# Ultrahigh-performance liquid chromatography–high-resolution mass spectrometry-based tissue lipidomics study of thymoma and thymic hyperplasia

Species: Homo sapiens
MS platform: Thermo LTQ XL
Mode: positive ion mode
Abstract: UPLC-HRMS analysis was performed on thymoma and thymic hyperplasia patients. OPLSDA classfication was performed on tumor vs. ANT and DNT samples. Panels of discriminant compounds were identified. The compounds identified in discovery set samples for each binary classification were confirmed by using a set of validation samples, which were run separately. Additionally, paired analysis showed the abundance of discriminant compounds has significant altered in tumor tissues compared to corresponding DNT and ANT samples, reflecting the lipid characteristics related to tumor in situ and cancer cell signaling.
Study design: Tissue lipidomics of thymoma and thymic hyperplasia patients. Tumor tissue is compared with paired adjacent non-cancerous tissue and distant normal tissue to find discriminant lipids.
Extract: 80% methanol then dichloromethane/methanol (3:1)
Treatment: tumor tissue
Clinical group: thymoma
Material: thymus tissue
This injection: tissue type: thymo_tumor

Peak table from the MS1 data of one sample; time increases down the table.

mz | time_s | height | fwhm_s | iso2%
756.616 | 336 | 2.4e4 | 16 | -
806.897 | 336 | 2.1e4 | 11 | -
198.634 | 336 | 2.1e4 | 10 | -
422.761 | 336 | 1.9e4 | 8 | -
847.548 | 336 | 1.8e4 | 6 | -
883.530 | 336 | 1.7e4 | 4 | -
794.523 | 336 | 1.7e4 | 14 | -
369.351 | 337 | 1.7e5 | 12 | -
177.033 | 337 | 1.1e5 | 221 | -
806.418 | 337 | 4.2e4 | 9 | -
836.536 | 337 | 3.5e4 | 8 | -
850.533 | 337 | 3.0e4 | 8 | -
806.748 | 337 | 2.8e4 | 11 | -
698.554 | 337 | 1.9e4 | 9 | -
721.540 | 337 | 1.8e4 | 5 | -
817.041 | 337 | 1.8e4 | 6 | -
807.026 | 337 | 1.6e4 | 6 | -
806.109 | 337 | 1.5e4 | 8 | -
1180.312 | 337 | 1.5e4 | 10 | -
311.013 | 338 | 5.7e4 | 11 | -
814.553 | 338 | 3.1e4 | 10 | -
922.534 | 338 | 2.9e4 | 12 | -
808.541 | 338 | 2.7e4 | 4 | -
1192.820 | 338 | 2.4e4 | 5 | -
1194.308 | 338 | 2.1e4 | 9 | -
386.377 | 338 | 1.8e4 | 12 | -
756.630 | 338 | 1.7e4 | 17 | -
584.559 | 338 | 4.0e4 | 8 | -
250.955 | 338 | 2.4e4 | 14 | -
851.536 | 338 | 1.6e4 | 7 | -
738.506 | 339 | 1.3e5 | 8 | 6
778.535 | 339 | 7.5e4 | 8 | 34
756.529 | 339 | 7.0e4 | 15 | -
807.604 | 339 | 6.4e4 | 6 | -
196.748 | 339 | 3.3e4 | 9 | -
720.537 | 339 | 2.6e4 | 8 | -
756.590 | 341 | 5.4e4 | 16 | -
757.524 | 341 | 2.2e4 | 15 | -
132.101 | 342 | 1.6e5 | 63 | -
806.520 | 342 | 3.1e4 | 5 | -
756.510 | 342 | 2.8e4 | 14 | -
324.216 | 342 | 2.3e4 | 7 | -
785.587 | 342 | 2.2e4 | 4 | -
516.424 | 342 | 1.5e4 | 10 | -
145.169 | 343 | 6.9e4 | 7 | -
436.341 | 343 | 3.8e4 | 7 | -
103.122 | 343 | 2.6e4 | 8 | -
174.160 | 344 | 8.3e4 | 7 | -
117.138 | 344 | 5.9e4 | 7 | -
279.159 | 344 | 5.9e4 | 10 | -
116.143 | 344 | 3.1e4 | 8 | -
429.403 | 344 | 3.0e4 | 7 | -
130.158 | 344 | 2.1e4 | 6 | -
115.122 | 344 | 2.0e4 | 6 | -
100.111 | 344 | 1.6e4 | 8 | -
104.106 | 345 | 2.5e4 | 8 | -
274.274 | 345 | 2.5e4 | 9 | -
113.107 | 345 | 1.7e4 | 8 | -
125.107 | 345 | 1.5e4 | 7 | -
111.091 | 345 | 1.5e4 | 8 | -
840.571 | 346 | 3.5e4 | 16 | -
171.149 | 346 | 3.3e4 | 11 | -
783.612 | 348 | 1.3e5 | 11 | -
692.520 | 348 | 4.2e4 | 9 | -
876.523 | 348 | 1.5e4 | 10 | -
369.350 | 348 | 3.9e4 | 5 | -
782.417 | 348 | 3.1e4 | 10 | -
198.625 | 348 | 2.0e4 | 3 | -
782.808 | 348 | 1.9e4 | 11 | -
841.574 | 348 | 1.7e4 | 14 | -
782.492 | 349 | 1.3e5 | 9 | 17
721.584 | 349 | 1.1e5 | 9 | 10
783.525 | 349 | 7.5e4 | 11 | -
816.571 | 349 | 5.6e4 | 16 | 16
782.824 | 349 | 2.6e4 | 10 | 33
782.312 | 349 | 2.5e4 | 11 | -
859.530 | 349 | 2.3e4 | 7 | -
905.587 | 349 | 2.2e4 | 5 | -
786.591 | 349 | 2.2e4 | 10 | -
784.645 | 349 | 1.8e4 | 11 | -
783.459 | 350 | 3.6e4 | 9 | -
195.770 | 350 | 3.0e4 | 11 | -
903.603 | 350 | 2.4e4 | 6 | -
783.436 | 350 | 2.2e4 | 7 | -
198.632 | 350 | 2.0e4 | 10 | -
782.879 | 350 | 1.7e4 | 10 | -
173.906 | 350 | 1.7e4 | 7 | -
782.185 | 350 | 1.6e4 | 9 | 65
782.898 | 350 | 1.5e4 | 13 | -
782.949 | 350 | 1.5e4 | 8 | -
782.284 | 350 | 1.5e4 | 15 | -
783.537 | 351 | 1.3e5 | 11 | 7
804.547 | 351 | 9.3e4 | 14 | -
195.645 | 351 | 5.6e4 | 12 | -
196.741 | 351 | 3.5e4 | 13 | -
283.741 | 351 | 3.3e4 | 8 | -
782.335 | 351 | 2.9e4 | 6 | -
195.895 | 351 | 2.6e4 | 13 | -
810.597 | 351 | 2.6e4 | 13 | -
820.521 | 351 | 2.3e4 | 10 | -
794.496 | 351 | 1.9e4 | 5 | -
782.274 | 351 | 1.9e4 | 11 | -
173.795 | 351 | 1.9e4 | 7 | -
785.118 | 351 | 1.9e4 | 11 | -
898.534 | 351 | 1.8e4 | 13 | -
783.740 | 351 | 1.8e4 | 12 | -
793.557 | 351 | 1.7e4 | 11 | -
782.845 | 351 | 1.6e4 | 11 | -
783.749 | 351 | 1.6e4 | 7 | -
885.547 | 351 | 1.6e4 | 8 | -
782.123 | 351 | 1.5e4 | 9 | -
782.203 | 351 | 1.5e4 | 11 | 69
429.226 | 351 | 1.5e4 | 6 | -
782.869 | 351 | 1.5e4 | 11 | -
783.507 | 352 | 6.1e4 | 10 | -
198.626 | 352 | 2.8e4 | 4 | -
764.555 | 352 | 2.3e4 | 16 | -
782.888 | 352 | 2.1e4 | 9 | -
782.324 | 352 | 2.0e4 | 9 | -
782.857 | 352 | 1.9e4 | 7 | -
782.504 | 353 | 1.2e5 | 11 | -
782.641 | 353 | 1.2e5 | 11 | 16
782.449 | 353 | 4.7e4 | 6 | -
782.428 | 353 | 4.1e4 | 11 | -
782.398 | 353 | 3.1e4 | 5 | -
783.701 | 353 | 2.1e4 | 14 | -
664.525 | 353 | 1.8e4 | 11 | -
782.517 | 354 | 1.2e5 | 9 | -
100.288 | 354 | 1.2e5 | 12 | -
882.597 | 354 | 6.9e4 | 11 | 21
100.399 | 354 | 4.3e4 | 10 | -
782.324 | 354 | 2.4e4 | 4 | -
782.915 | 354 | 1.8e4 | 9 | -
782.234 | 354 | 1.5e4 | 12 | -
782.250 | 354 | 1.5e4 | 6 | -
832.546 | 355 | 2.2e4 | 10 | -
784.552 | 356 | 3.1e4 | 4 | -
273.493 | 356 | 2.1e4 | 10 | -
784.508 | 356 | 1.7e4 | 18 | -
715.572 | 357 | 3.5e4 | 12 | -
714.505 | 357 | 6.2e4 | 8 | -
832.627 | 358 | 2.1e4 | 9 | -
543.543 | 358 | 1.6e4 | 9 | -
834.611 | 358 | 1.5e4 | 4 | -
790.533 | 360 | 4.2e4 | 9 | -
624.415 | 361 | 5.2e4 | 8 | -
566.548 | 361 | 2.6e4 | 10 | -
652.447 | 362 | 5.4e4 | 7 | -
540.554 | 362 | 2.3e4 | 8 | -
740.557 | 363 | 4.1e4 | 10 | 14
718.536 | 364 | 8.0e4 | 20 | -
274.274 | 364 | 1.9e4 | 37 | -
928.588 | 365 | 9.4e4 | 11 | 13
788.541 | 365 | 5.5e4 | 11 | -
1192.798 | 365 | 3.1e4 | 8 | -
436.340 | 365 | 2.1e4 | 14 | -
484.413 | 365 | 1.6e4 | 8 | -
196.743 | 365 | 1.6e4 | 8 | -
810.525 | 366 | 6.1e4 | 14 | 12
145.169 | 366 | 4.9e4 | 14 | -
429.404 | 366 | 3.6e4 | 13 | -
814.555 | 366 | 2.6e4 | 14 | -
117.138 | 367 | 3.5e4 | 14 | -
330.336 | 367 | 1.9e4 | 20 | -
103.122 | 367 | 1.6e4 | 11 | -
766.573 | 368 | 8.8e4 | 13 | 12
174.160 | 368 | 5.5e4 | 19 | -
102.091 | 368 | 4.1e4 | 183 | -
631.495 | 369 | 1.2e5 | 7 | 7
241.252 | 369 | 5.3e4 | 8 | -
822.598 | 370 | 9.6e4 | 9 | 11
283.299 | 370 | 9.2e4 | 8 | -
586.437 | 370 | 8.9e4 | 8 | 5
603.463 | 370 | 3.0e4 | 8 | -
756.582 | 370 | 3.0e4 | 6 | -
756.529 | 370 | 3.0e4 | 13 | -
772.526 | 370 | 2.9e4 | 11 | -
445.366 | 371 | 1.4e5 | 8 | -
429.371 | 371 | 4.8e4 | 9 | -
132.760 | 372 | 7.0e4 | 4 | -
808.526 | 372 | 2.6e4 | 12 | -
572.486 | 372 | 1.8e4 | 11 | -
790.574 | 373 | 9.4e4 | 9 | 8
266.284 | 373 | 4.5e4 | 8 | -
809.542 | 374 | 2.5e4 | 6 | -
196.746 | 374 | 2.4e4 | 8 | -
309.315 | 374 | 1.9e4 | 8 | -
132.760 | 375 | 8.9e4 | 5 | -
132.871 | 375 | 6.9e4 | 6 | -
842.587 | 375 | 6.2e4 | 15 | 17
544.455 | 375 | 5.2e4 | 8 | -
760.511 | 375 | 5.0e4 | 12 | 11
830.563 | 375 | 2.7e4 | 12 | -
202.148 | 375 | 2.0e4 | 13 | -
273.493 | 375 | 1.8e4 | 8 | -
198.636 | 375 | 1.7e4 | 9 | -
809.641 | 375 | 1.6e4 | 10 | -
806.479 | 376 | 1.9e4 | 10 | 74
848.613 | 377 | 4.1e4 | 10 | 17
808.653 | 377 | 2.8e4 | 10 | -
